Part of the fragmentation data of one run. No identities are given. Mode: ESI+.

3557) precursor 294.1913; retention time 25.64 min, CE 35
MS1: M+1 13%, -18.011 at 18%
"m/z","int"
"284.9269","362"
"277.0894","637"
"276.1874","2042"
"253.8828","329"
"253.1011","719"
"249.0489","9999"
"231.1539","811"
"181.0529","433"
"123.0208","614"

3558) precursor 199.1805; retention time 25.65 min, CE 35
"m/z","int"
"181.1331","2348"
"171.0476","366"
"158.0034","9999"
"100.1383","2512"
"74.0626","6337"

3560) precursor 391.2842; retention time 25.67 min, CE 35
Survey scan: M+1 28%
"m/z","int"
"373.2019","764"
"347.0831","499"
"328.0390","377"
"327.0875","680"
"309.1999","570"
"279.0347","3354"
"278.3494","577"
"167.0394","2252"
"150.1104","377"
"149.0177","9999"

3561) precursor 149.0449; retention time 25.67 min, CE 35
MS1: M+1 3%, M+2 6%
"m/z","int"
"133.0047","9999"

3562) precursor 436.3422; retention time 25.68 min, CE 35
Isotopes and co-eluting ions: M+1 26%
"m/z","int"
"419.1188","414"
"418.4040","411"
"417.7255","373"
"391.0887","9999"
"390.3680","1614"
"373.2044","687"
"355.2256","1521"
"241.2453","346"
"149.0893","322"

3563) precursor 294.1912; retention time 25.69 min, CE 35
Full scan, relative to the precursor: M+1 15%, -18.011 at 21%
"m/z","int"
"277.1025","683"
"276.1464","1160"
"274.2996","359"
"258.0820","319"
"248.9993","9999"
"235.0074","379"
"181.1926","395"

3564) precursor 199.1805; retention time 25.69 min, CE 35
"m/z","int"
"190.1030","380"
"181.1416","2339"
"162.9729","573"
"158.0203","9999"
"153.0681","308"
"138.9049","566"
"117.0133","475"
"100.0645","2179"
"74.0776","5966"
"72.0414","312"

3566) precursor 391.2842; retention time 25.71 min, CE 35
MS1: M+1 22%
"m/z","int"
"373.2258","403"
"349.8077","506"
"347.0263","445"
"345.1022","480"
"329.0429","535"
"327.0263","823"
"279.2396","2568"
"167.0786","2121"
"150.0803","396"
"149.0367","9999"

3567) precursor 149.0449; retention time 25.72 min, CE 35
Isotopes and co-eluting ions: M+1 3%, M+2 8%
"m/z","int"
"133.0034","9999"
"121.0334","632"

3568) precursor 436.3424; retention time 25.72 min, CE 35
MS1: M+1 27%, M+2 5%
"m/z","int"
"418.0225","619"
"390.9431","9999"
"372.9360","530"
"355.2049","1100"

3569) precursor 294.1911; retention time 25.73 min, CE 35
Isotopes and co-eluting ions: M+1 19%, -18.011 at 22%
"m/z","int"
"277.0242","577"
"276.0040","1542"
"253.1989","1051"
"249.0496","9999"
"231.0366","1553"
"221.1126","338"
"123.0820","630"

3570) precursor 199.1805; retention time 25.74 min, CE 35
"m/z","int"
"181.1091","1874"
"178.2276","544"
"171.0302","466"
"163.1032","428"
"158.0774","9999"
"153.0247","416"
"139.1067","491"
"117.1329","493"
"100.0480","2459"
"74.0354","7665"

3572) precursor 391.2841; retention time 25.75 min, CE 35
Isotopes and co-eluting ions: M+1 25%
"m/z","int"
"371.9878","593"
"345.0899","548"
"326.9541","1257"
"309.0245","422"
"280.0043","449"
"278.9901","3203"
"260.7077","1500"
"259.8466","726"
"167.0806","2634"
"149.0357","9999"

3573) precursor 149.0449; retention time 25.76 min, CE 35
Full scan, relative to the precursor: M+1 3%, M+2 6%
"m/z","int"
"133.0504","9999"
"121.0816","467"

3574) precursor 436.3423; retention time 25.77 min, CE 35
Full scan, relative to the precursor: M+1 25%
"m/z","int"
"418.1480","440"
"391.0639","9999"
"390.3664","1066"
"373.2918","484"
"355.2264","1084"
"337.2975","443"

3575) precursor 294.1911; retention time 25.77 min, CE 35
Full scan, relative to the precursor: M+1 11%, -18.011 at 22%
"m/z","int"
"277.0961","665"
"276.1236","1817"
"253.0659","559"
"249.0822","9999"
"230.9460","937"

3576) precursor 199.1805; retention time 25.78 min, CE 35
"m/z","int"
"181.0294","2127"
"158.0006","9999"
"153.1295","345"
"100.0517","2486"
"74.0598","6791"

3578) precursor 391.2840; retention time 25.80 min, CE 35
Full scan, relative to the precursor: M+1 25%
"m/z","int"
"373.0769","641"
"372.0970","569"
"327.2944","654"
"326.6851","601"
"278.9855","4138"
"260.7521","1102"
"260.0512","915"
"166.9964","2379"
"150.1483","584"
"149.0352","9999"

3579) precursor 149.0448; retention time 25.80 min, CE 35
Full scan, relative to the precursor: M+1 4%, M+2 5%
"m/z","int"
"133.0092","9999"
"121.0728","513"

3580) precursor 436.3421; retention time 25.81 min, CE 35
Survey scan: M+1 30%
"m/z","int"
"418.6787","823"
"417.6810","415"
"391.0296","9999"
"390.3665","1359"
"373.1536","614"
"355.2095","1280"

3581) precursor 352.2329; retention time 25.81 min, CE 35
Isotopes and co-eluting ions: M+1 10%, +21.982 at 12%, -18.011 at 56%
"m/z","int"
"343.0996","1197"
"335.3428","984"
"333.8232","2966"
"311.0651","2744"
"307.2343","2141"
"288.7561","9999"
"255.0531","1078"
"131.0557","1034"
"122.9932","1564"
"113.1109","1739"

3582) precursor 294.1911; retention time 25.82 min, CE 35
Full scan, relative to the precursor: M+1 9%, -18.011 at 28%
"m/z","int"
"279.9193","319"
"276.7848","624"
"276.0511","3435"
"253.1404","1428"
"251.1346","343"
"249.2784","9999"
"231.0434","1979"
"230.2364","308"
"173.2083","480"
"100.9400","597"

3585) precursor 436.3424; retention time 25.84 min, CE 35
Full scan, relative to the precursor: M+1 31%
"m/z","int"
"417.8434","327"
"390.8944","9999"
"372.9782","640"
"355.2116","978"

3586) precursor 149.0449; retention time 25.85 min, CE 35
"m/z","int"
"132.9667","9999"
"131.1615","331"
"121.1463","533"

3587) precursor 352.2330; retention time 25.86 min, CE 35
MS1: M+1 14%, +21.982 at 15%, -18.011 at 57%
"m/z","int"
"337.1071","1269"
"334.3080","8266"
"308.3511","2053"
"288.8100","9999"
"287.6894","959"
"258.0765","1258"
"230.7871","915"
"141.1350","1305"
"123.1221","1994"
"113.1507","3952"

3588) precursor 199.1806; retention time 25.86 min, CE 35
"m/z","int"
"181.1532","1761"
"163.1618","353"
"158.0715","9999"
"153.0592","466"
"117.1502","570"
"100.1310","2323"
"74.0586","6757"

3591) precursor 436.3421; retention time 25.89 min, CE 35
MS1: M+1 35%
"m/z","int"
"418.2326","711"
"391.1751","9999"
"390.4094","1852"
"373.0427","660"
"355.1946","1405"

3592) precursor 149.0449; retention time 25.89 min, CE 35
"m/z","int"
"133.0048","9999"
"131.0938","370"
"106.9689","446"

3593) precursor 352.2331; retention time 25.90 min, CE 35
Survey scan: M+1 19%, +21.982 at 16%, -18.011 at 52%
"m/z","int"
"335.2083","1164"
"334.1842","5117"
"328.7763","1177"
"316.3239","1954"
"311.1672","5024"
"305.9849","1894"
"288.9517","9999"
"278.2005","1819"
"179.1524","1776"
"113.0593","1428"

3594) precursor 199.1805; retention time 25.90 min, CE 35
"m/z","int"
"181.1527","1650"
"163.0744","408"
"157.9937","9999"
"139.1204","316"
"127.1015","389"
"117.1540","512"
"100.1293","1910"

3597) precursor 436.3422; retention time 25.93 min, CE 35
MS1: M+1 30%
"m/z","int"
"417.9056","532"
"391.0927","9999"
"390.3319","1109"
"373.0066","685"
"355.1669","1467"

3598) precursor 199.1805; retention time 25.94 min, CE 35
"m/z","int"
"181.1005","2076"
"163.0338","331"
"157.9839","9999"
"153.1521","305"
"141.0992","345"
"139.0691","327"
"100.1019","2551"
"74.0466","6620"

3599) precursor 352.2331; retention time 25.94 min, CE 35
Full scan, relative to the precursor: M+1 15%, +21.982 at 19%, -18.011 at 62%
"m/z","int"
"334.2702","4128"
"328.9872","2433"
"315.7555","1431"
"311.1374","4514"
"307.1843","1813"
"289.0820","9999"
"278.0804","1416"
"131.1147","1248"
"123.0950","1308"
"113.1035","3601"

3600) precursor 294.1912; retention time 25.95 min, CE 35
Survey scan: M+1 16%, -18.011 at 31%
"m/z","int"
"276.1022","1239"
"252.9600","374"
"249.1155","9999"
"230.8889","953"

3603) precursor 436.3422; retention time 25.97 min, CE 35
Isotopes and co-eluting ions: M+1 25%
"m/z","int"
"419.1810","335"
"418.1842","889"
"391.0207","9999"
"390.2762","1587"
"373.2032","463"
"355.0201","1006"
"260.8720","307"

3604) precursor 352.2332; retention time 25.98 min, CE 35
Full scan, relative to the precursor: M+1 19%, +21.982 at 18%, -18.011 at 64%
"m/z","int"
"334.2656","5912"
"311.0900","5898"
"307.1824","1981"
"288.8232","9999"
"287.8846","1817"
"254.9643","1048"
"179.1378","1122"
"156.9464","807"
"123.0849","1016"
"113.0474","2191"

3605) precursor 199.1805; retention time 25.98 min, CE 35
"m/z","int"
"181.1427","1548"
"157.9993","9999"
"100.1213","2286"

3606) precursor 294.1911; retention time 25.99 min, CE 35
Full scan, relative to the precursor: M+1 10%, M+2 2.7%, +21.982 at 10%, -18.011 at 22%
"m/z","int"
"277.0568","301"
"276.0275","2414"
"249.0502","9999"
"230.9629","1445"
"230.0894","509"
"123.0985","451"
"101.1250","685"

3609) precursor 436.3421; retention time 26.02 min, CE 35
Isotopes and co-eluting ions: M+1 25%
"m/z","int"
"418.1988","587"
"390.9883","9999"
"390.3830","635"
"373.2328","350"
"355.1777","1432"

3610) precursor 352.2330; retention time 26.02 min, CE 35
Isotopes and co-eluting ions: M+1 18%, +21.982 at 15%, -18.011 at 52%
"m/z","int"
"335.0490","1532"
"334.1801","5781"
"328.1139","1986"
"311.2326","2090"
"307.0103","4013"
"288.9454","9999"
"288.0385","1759"
"278.1525","1454"
"131.1015","2158"
"115.0831","2138"

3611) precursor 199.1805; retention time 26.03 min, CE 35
"m/z","int"
"180.9783","1692"
"157.9659","9999"
"117.0616","630"
"100.0253","2038"
"74.0125","6064"

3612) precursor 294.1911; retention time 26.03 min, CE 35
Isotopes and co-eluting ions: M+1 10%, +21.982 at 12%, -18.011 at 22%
"m/z","int"
"276.8698","526"
"276.1010","1803"
"252.7927","990"
"249.0715","9999"
"230.9062","1539"

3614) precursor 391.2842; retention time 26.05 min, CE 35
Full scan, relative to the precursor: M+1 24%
"m/z","int"
"373.1540","321"
"372.0362","358"
"347.1425","565"
"345.0775","600"
"326.8903","972"
"308.9904","493"
"278.9336","3034"
"278.3297","456"
"166.9822","2201"
"149.0458","9999"

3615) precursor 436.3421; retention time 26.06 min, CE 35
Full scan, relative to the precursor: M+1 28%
"m/z","int"
"418.0670","392"
"390.9944","9999"
"390.2024","1139"
"373.1658","590"
"355.1104","1361"
"279.1302","351"

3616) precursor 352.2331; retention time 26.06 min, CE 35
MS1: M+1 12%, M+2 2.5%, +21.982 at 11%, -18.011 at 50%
"m/z","int"
"335.1071","1196"
"334.0497","6562"
"306.9214","1459"
"306.2698","1014"
"288.9976","9999"
"254.7173","1400"
"179.2294","1401"
"131.1389","1620"
"122.9498","887"
"113.0636","2802"

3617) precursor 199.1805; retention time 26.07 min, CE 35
"m/z","int"
"181.0760","2450"
"162.9440","418"
"158.0772","9999"
"100.0920","1943"

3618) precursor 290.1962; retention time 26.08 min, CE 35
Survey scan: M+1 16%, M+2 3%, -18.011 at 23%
"m/z","int"
"280.8300","2023"
"273.7500","1676"
"273.1013","5566"
"248.9868","9999"
"246.8275","2383"
"245.9977","1511"
"227.0218","5966"
"209.2134","2641"
"172.1411","3986"
"171.1889","2739"

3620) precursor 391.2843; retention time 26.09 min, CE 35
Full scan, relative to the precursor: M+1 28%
"m/z","int"
"372.9867","598"
"372.0509","632"
"349.8655","438"
"345.0084","610"
"327.0550","1203"
"309.1797","637"
"278.9089","4113"
"167.1138","2038"
"150.1591","585"
"149.0384","9999"

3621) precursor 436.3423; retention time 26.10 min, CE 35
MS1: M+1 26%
"m/z","int"
"418.1947","565"
"417.3711","419"
"413.4493","399"
"394.6534","405"
"391.1186","9999"
"373.0224","1457"
"355.0783","2267"
"260.8110","398"

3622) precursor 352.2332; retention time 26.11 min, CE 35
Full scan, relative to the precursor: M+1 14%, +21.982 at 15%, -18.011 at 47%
"m/z","int"
"337.0680","1839"
"335.1621","1858"
"334.1136","9999"
"328.8956","1753"
"321.0984","1113"
"311.0749","4704"
"307.3757","1532"
"179.2312","1249"
"124.9361","1019"
"113.0413","3825"

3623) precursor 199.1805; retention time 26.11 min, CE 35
"m/z","int"
"181.0854","1921"
"178.2161","353"
"158.0685","9999"
"99.9861","2311"
"74.0295","5087"

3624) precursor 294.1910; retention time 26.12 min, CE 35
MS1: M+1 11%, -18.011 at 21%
"m/z","int"
"277.0829","483"
"276.1864","1147"
"270.9641","302"
"263.7225","378"
"252.9512","657"
"249.0027","9999"
"231.0665","763"

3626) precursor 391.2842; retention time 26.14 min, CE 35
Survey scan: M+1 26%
"m/z","int"
"372.9605","413"
"347.0531","758"
"344.9148","705"
"327.0663","1011"
"309.1509","536"
"280.0391","370"
"278.9432","4245"
"259.2392","403"
"167.1115","2243"
"149.0056","9999"

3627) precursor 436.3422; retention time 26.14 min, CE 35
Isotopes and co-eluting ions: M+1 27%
"m/z","int"
"426.9139","316"
"418.1217","608"
"391.0678","9999"
"390.4105","1994"
"372.8496","1080"
"355.1201","1450"

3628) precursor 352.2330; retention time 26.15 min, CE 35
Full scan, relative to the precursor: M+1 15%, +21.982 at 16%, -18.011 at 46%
"m/z","int"
"334.1055","4948"
"311.0737","3139"
"307.1620","1468"
"288.8615","9999"
"288.0433","1936"
"179.0929","1306"
"141.1003","1289"
"137.0880","1222"
"131.0656","1428"
"123.0905","2605"

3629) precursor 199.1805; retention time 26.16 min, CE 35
"m/z","int"
"181.1353","2292"
"178.9971","309"
"163.1360","479"
"158.0996","9999"
"153.0721","513"
"139.0479","316"
"127.0475","321"
"121.0977","321"
"74.0287","8876"

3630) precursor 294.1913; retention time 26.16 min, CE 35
"m/z","int"
"277.1660","330"
"276.0871","1394"
"249.1279","9999"
"173.1446","403"
"101.0194","677"

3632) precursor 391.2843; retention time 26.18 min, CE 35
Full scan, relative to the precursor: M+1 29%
"m/z","int"
"373.0426","515"
"347.1658","524"
"344.9784","1036"
"327.0908","1031"
"278.9954","3444"
"260.7264","1229"
"259.9510","1160"
"167.0639","2411"
"150.1335","471"
"149.0440","9999"

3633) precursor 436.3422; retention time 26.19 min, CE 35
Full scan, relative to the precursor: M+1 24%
"m/z","int"
"417.7669","586"
"394.7164","399"
"391.1274","9999"
"390.4805","1839"
"373.2514","505"
"355.2939","1344"
"260.2664","314"

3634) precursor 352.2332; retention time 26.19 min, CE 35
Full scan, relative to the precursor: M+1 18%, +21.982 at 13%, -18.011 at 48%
"m/z","int"
"334.7977","2771"
"334.1048","9999"
"324.0220","1404"
"316.7630","2391"
"311.0959","6811"
"307.0064","1976"
"306.2470","4323"
"293.9563","1474"
"289.2021","7182"
"113.1476","3120"

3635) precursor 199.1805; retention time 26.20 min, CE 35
"m/z","int"
"181.0891","2156"
"158.0932","9999"
"117.0188","635"
"100.1273","1985"
"74.0390","5839"

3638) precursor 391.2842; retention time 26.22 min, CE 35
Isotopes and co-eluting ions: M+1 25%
"m/z","int"
"372.8091","923"
"344.8997","590"
"329.1545","444"
"328.1508","368"
"326.9482","1315"
"309.1502","385"
"278.9373","3689"
"167.0927","2049"
"150.1102","352"
"149.0127","9999"

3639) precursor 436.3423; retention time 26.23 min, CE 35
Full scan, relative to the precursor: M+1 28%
"m/z","int"
"418.0831","597"
"391.0002","9999"
"390.3882","2220"
"373.0770","695"
"355.1387","1942"

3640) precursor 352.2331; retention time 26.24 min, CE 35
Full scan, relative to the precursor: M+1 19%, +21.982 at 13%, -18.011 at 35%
"m/z","int"
"334.2766","4753"
"331.9541","817"
"328.7716","1262"
"311.3270","1483"
"310.6898","1088"
"307.2740","1898"
"306.3781","2639"
"288.6907","9999"
"139.1094","936"
"113.0817","2353"

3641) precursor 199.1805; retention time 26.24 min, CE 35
"m/z","int"
"181.1759","1383"
"158.0119","9999"
"100.1002","2031"
"74.1047","5917"

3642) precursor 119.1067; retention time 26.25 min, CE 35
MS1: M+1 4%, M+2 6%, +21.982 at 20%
"m/z","int"
"110.0695","9999"
"105.8612","533"
"69.0702","6767"
"60.0725","7875"

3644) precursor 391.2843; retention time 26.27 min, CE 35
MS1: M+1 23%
"m/z","int"
"373.1317","583"
"372.0193","565"
"344.9375","721"
"327.0236","662"
"309.0661","360"
"278.9297","3581"
"260.0169","621"
"167.0224","2193"
"150.1422","473"
"149.0476","9999"

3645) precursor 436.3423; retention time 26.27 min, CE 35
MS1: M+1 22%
"m/z","int"
"418.2253","890"
"391.1841","9999"
"390.4731","3073"
"372.8319","883"
"355.1681","1504"
"278.7245","303"

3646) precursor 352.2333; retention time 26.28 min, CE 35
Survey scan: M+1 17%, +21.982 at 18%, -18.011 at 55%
"m/z","int"
"334.0610","8349"
"324.1688","2365"
"311.0552","6000"
"306.9032","1593"
"289.0849","9999"
"254.7729","2597"
"131.0448","2032"
"123.1341","3576"
"113.0978","2727"
"111.0531","1865"

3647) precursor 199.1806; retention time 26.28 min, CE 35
"m/z","int"
"181.0327","2055"
"157.9506","9999"
"127.0114","313"
"117.1208","751"

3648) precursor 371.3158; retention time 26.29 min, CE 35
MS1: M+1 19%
"m/z","int"
"355.0180","4216"
"353.3345","6733"
"335.0798","1738"
"326.1551","1284"
"324.9959","1010"
"258.9232","9999"
"241.0490","3591"
"177.2308","983"
"147.0836","7699"
"129.0447","4121"

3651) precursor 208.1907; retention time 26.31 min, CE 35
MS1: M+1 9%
"m/z","int"
"194.0849","2164"
"193.1009","9999"
"192.0815","9755"
"191.1004","2861"
"190.1057","5009"
"184.9487","1351"
"180.0537","2475"
"167.0683","5717"
"152.1389","1738"
"138.0818","4948"

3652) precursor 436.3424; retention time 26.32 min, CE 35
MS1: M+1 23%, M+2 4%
"m/z","int"
"418.3573","531"
"390.9226","9999"
"373.2006","724"
"372.2435","385"
"355.1530","663"

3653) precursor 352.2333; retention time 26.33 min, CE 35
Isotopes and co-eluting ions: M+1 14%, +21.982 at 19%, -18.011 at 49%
"m/z","int"
"334.0545","6767"
"316.1094","1300"
"311.1727","3706"
"306.8759","1675"
"288.7640","9999"
"271.0284","655"
"238.9993","802"
"231.0344","940"
"179.1199","795"
"115.1079","775"

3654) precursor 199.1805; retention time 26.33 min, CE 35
"m/z","int"
"181.1472","2126"
"158.0377","9999"
"157.1570","646"
"117.0721","815"
"100.1089","2295"
"74.0814","6620"

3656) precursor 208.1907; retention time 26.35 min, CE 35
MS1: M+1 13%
"m/z","int"
"193.0410","9999"
"192.1683","616"
"190.9467","3825"
"189.1908","744"
"179.0990","352"
"167.0233","690"
"163.1232","511"
"151.0568","2478"
"145.1483","796"
"133.1697","1330"

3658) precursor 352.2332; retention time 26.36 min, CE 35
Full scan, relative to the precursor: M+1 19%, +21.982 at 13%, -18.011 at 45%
"m/z","int"
"335.1354","1124"
"334.0473","2651"
"311.2616","1666"
"309.1618","826"
"307.1263","1000"
"305.9346","660"
"289.0691","9999"
"131.1605","1540"
"123.1609","902"
"113.1355","1334"

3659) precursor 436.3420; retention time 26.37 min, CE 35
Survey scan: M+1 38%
"m/z","int"
"417.8742","477"
"391.0293","9999"
"372.8714","1394"
"355.1666","1522"

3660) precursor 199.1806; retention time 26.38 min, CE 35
"m/z","int"
"181.1310","2081"
"158.0759","9999"
"117.0713","590"
"100.1333","2278"

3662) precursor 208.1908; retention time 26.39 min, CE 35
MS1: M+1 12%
"m/z","int"
"193.0852","9999"
"191.9314","592"
"191.0018","3474"
"189.1762","655"
"167.0519","622"
"163.1994","400"
"151.1264","1950"
"145.0652","633"
"133.0203","880"
"89.0568","329"

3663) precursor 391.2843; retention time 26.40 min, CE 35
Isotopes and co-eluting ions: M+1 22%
"m/z","int"
"373.2015","469"
"278.9818","3144"
"260.8112","441"
"260.1852","1016"
"166.9944","1891"
"149.0438","9999"

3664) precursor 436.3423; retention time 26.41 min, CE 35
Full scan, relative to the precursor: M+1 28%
"m/z","int"
"418.1832","689"
"416.0850","310"
"400.2262","590"
"394.9855","323"
"391.1664","9999"
"373.1721","1006"
"355.2064","2362"

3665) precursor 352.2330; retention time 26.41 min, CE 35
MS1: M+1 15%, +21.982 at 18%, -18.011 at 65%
"m/z","int"
"335.1239","961"
"334.2188","7699"
"311.0548","4502"
"307.0125","2031"
"288.9058","9999"
"288.1236","1643"
"181.0761","1068"
"131.0120","1076"
"122.8809","1595"
"113.0430","1965"

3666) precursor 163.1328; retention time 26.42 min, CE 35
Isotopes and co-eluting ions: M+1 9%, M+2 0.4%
"m/z","int"
"154.9576","2866"
"146.1297","1584"
"136.1759","446"
"123.0006","1202"
"116.1364","421"
"108.1061","9999"
"107.0723","9647"
"102.0601","953"
"90.0680","2452"
"89.0004","3564"

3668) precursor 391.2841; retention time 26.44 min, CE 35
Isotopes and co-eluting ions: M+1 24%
"m/z","int"
"373.0948","578"
"347.0719","471"
"345.0233","767"
"327.1775","1249"
"309.1141","499"
"278.9300","4372"
"259.7171","562"
"167.0756","2588"
"150.0557","484"
"149.1293","9999"

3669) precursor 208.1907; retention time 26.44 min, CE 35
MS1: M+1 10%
"m/z","int"
"194.1793","2374"
"193.0810","6176"
"192.2021","8002"
"190.2367","2895"
"184.9830","2588"
"180.1190","3903"
"166.9574","9999"
"165.9640","976"
"150.9889","978"
"138.0939","2746"

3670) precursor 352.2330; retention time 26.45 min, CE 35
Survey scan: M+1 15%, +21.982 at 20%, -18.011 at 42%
"m/z","int"
"336.8210","377"
"334.1622","4895"
"311.2737","2163"
"306.9345","1037"
"288.7497","9999"
"156.9702","390"
"139.0328","441"
"115.1034","442"
"113.1477","1348"
"111.0849","967"

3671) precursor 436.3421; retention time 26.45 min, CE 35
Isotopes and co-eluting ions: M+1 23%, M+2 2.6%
"m/z","int"
"418.0373","762"
"391.1721","9999"
"373.2509","805"
"372.4237","577"
"355.2932","1666"

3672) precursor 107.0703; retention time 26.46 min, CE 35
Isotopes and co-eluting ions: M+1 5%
"m/z","int"
"88.9874","9999"
"78.9791","895"

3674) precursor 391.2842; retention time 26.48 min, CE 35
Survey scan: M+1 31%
"m/z","int"
"373.1037","441"
"348.7930","381"
"347.2075","354"
"344.9888","823"
"327.1271","1286"
"309.1716","359"
"278.9108","3794"
"166.9675","2213"
"149.9878","353"
"149.1294","9999"

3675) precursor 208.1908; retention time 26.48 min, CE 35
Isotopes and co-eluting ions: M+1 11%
"m/z","int"
"193.0716","4938"
"192.0789","9999"
"191.0845","1360"
"185.0059","743"
"180.1786","2491"
"167.0082","7016"
"166.1584","890"
"152.1450","773"
"149.1796","745"
"138.0691","2544"

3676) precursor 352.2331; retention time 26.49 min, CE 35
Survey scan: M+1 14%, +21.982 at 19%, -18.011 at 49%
"m/z","int"
"335.6750","812"
"334.1579","5405"
"316.1174","1279"
"310.7437","1037"
"306.9599","1831"
"288.9040","9999"
"270.9597","740"
"254.8076","718"
"154.9628","685"
"113.0719","1427"

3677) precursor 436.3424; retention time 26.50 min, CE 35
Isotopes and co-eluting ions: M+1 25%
"m/z","int"
"418.1286","303"
"390.9654","9999"
"372.6931","756"
"355.2246","1522"

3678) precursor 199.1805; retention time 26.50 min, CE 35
"m/z","int"
"181.1242","1476"
"175.9001","368"
"163.1407","589"
"157.9597","9999"
"127.0474","319"
"117.1017","500"
"100.0638","2063"
"74.0491","6474"
"71.9155","311"

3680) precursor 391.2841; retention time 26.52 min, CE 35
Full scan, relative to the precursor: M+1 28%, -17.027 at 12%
"m/z","int"
"373.1616","587"
"372.1527","540"
"345.3020","847"
"327.0574","1302"
"309.1435","553"
"278.9141","3584"
"260.8535","1131"
"260.2371","796"
"167.0546","2361"
"149.0315","9999"

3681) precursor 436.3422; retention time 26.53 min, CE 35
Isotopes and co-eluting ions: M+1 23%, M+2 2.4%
"m/z","int"
"418.0262","355"
"391.0156","9999"
"390.3892","1329"
"372.9305","1223"
"355.1864","1964"

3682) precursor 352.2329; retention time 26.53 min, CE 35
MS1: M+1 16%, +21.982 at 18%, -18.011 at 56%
"m/z","int"
"336.2527","833"
"334.2281","9999"
"331.7414","2071"
"316.2880","1509"
"311.2420","5107"
"306.8718","2978"
"278.1247","858"
"179.1238","1611"
"139.1094","1478"
"115.0629","895"

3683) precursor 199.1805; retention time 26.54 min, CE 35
"m/z","int"
"181.1299","1860"
"162.8833","411"
"158.0483","9999"
"153.0768","454"
"117.1602","553"
"100.0542","2152"

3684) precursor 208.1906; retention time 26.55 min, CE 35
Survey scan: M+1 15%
"m/z","int"
"194.0602","1947"
"193.0968","9999"
"192.1080","7787"
"187.1678","1916"
"185.0271","1599"
"172.1682","1016"
"167.0203","5361"
"165.9485","1295"
"152.1343","1985"
"138.1230","3020"

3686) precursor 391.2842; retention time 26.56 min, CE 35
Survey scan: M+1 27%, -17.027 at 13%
"m/z","int"
"374.0803","368"
"347.0171","487"
"344.7006","629"
"328.2336","352"
"327.0363","1080"
"309.1180","642"
"278.9503","3681"
"259.8360","730"
"167.0040","2160"
"149.0512","9999"

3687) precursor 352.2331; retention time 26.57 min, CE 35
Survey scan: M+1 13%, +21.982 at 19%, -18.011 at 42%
"m/z","int"
"334.2118","5112"
"311.0935","3913"
"307.0180","2012"
"288.9376","9999"
"288.1714","2844"
"278.1910","1172"
"270.9434","943"
"230.8021","1367"
"123.1261","946"
"113.0856","2270"

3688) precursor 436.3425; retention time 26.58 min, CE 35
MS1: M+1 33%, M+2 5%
"m/z","int"
"418.2251","757"
"394.8682","377"
"391.1674","9999"
"390.4743","3056"
"373.1339","944"
"372.3847","384"
"355.2488","1822"
"149.1758","354"

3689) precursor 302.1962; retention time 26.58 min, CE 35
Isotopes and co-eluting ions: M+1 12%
"m/z","int"
"293.2081","900"
"285.0448","2389"
"284.0714","4279"
"260.9299","9999"
"257.1736","6630"
"245.9606","632"
"242.1224","1495"
"238.9384","7651"
"141.1044","1286"
"96.9602","614"

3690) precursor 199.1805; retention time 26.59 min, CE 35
"m/z","int"
"181.0388","2087"
"163.1047","420"
"158.0681","9999"
"117.0264","445"
"100.1015","2386"
"74.0935","7123"

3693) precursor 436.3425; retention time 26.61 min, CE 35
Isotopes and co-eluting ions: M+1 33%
"m/z","int"
"417.9609","606"
"391.0249","9999"
"373.3456","566"
"355.2508","1577"

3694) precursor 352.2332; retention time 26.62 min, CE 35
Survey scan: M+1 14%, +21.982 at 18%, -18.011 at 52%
"m/z","int"
"335.0051","1092"
"334.0887","7104"
"311.1505","5151"
"308.1745","1128"
"307.1136","3691"
"289.0320","9999"
"231.1022","1268"
"179.1992","1120"
"123.0296","1550"
"113.0388","2668"

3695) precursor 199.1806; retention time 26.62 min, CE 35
"m/z","int"
"181.0616","2010"
"163.0506","451"
"157.9610","9999"
"117.1367","489"
"100.0820","2118"
"74.0686","6855"

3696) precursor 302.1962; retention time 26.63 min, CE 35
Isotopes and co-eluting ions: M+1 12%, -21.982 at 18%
"m/z","int"
"285.1505","1510"
"284.1145","5854"
"260.8406","9999"
"259.2766","523"
"257.0948","5829"
"256.1158","1214"
"244.0851","504"
"243.1175","751"
"239.0470","8949"
"204.1020","726"

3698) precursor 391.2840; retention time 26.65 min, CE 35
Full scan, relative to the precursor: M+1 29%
"m/z","int"
"373.0457","716"
"347.0246","420"
"345.0757","690"
"328.1492","483"
"326.8841","1557"
"298.9292","436"
"278.9864","3061"
"260.2961","1532"
"167.0571","1950"
"149.0454","9999"

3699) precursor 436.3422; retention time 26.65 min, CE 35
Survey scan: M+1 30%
"m/z","int"
"418.3209","1027"
"395.0162","320"
"391.1814","9999"
"373.0286","1407"
"355.1795","2059"

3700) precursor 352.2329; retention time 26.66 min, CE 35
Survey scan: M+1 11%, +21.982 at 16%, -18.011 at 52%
"m/z","int"
"334.1621","8349"
"329.0125","1671"
"315.7473","1089"
"311.2312","2793"
"307.0588","3393"
"292.3167","1551"
"288.9882","9999"
"288.1621","2754"
"183.1875","938"
"113.0137","1428"

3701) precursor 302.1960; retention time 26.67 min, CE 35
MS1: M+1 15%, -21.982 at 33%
"m/z","int"
"290.2562","1099"
"285.0580","2519"
"284.1033","4624"
"282.2089","588"
"278.6911","2223"
"260.9004","8730"
"256.8552","4030"
"245.8716","937"
"239.1546","9999"
"148.8083","706"

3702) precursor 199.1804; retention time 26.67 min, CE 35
"m/z","int"
"181.0656","1848"
"163.0236","386"
"158.0231","9999"
"157.1016","305"
"117.1552","626"
"100.1285","2099"
"74.1093","6772"

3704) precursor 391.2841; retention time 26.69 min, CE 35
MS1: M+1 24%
"m/z","int"
"374.1982","473"
"373.1053","682"
"349.8809","550"
"345.1680","942"
"329.0090","539"
"326.9302","1512"
"309.2011","526"
"278.8972","3977"
"167.1024","2461"
"149.0088","9999"

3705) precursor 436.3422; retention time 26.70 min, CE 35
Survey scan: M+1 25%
"m/z","int"
"418.0744","1198"
"395.0587","724"
"390.9306","9999"
"372.9262","1036"
"355.2039","1590"

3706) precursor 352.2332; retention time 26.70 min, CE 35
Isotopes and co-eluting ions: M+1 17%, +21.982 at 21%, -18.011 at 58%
"m/z","int"
"334.8123","1659"
"334.0275","5341"
"307.0778","2014"
"306.2397","1433"
"289.0190","9999"
"288.3032","3359"
"271.2135","1046"
"154.9828","1249"
"131.0695","1300"
"112.9696","2483"

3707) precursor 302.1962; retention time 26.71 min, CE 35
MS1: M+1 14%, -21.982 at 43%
"m/z","int"
"293.2065","1284"
"285.2186","2712"
"284.2064","3708"
"278.7916","1173"
"273.8606","1240"
"260.8792","9999"
"257.2131","3872"
"256.1706","2920"
"239.2063","8051"
"231.0474","614"

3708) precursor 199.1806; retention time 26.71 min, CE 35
"m/z","int"
"181.0794","1819"
"158.0543","9999"
"152.9783","389"
"117.1017","561"
"100.1376","1720"

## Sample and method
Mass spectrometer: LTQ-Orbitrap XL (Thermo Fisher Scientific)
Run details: blank injection
Data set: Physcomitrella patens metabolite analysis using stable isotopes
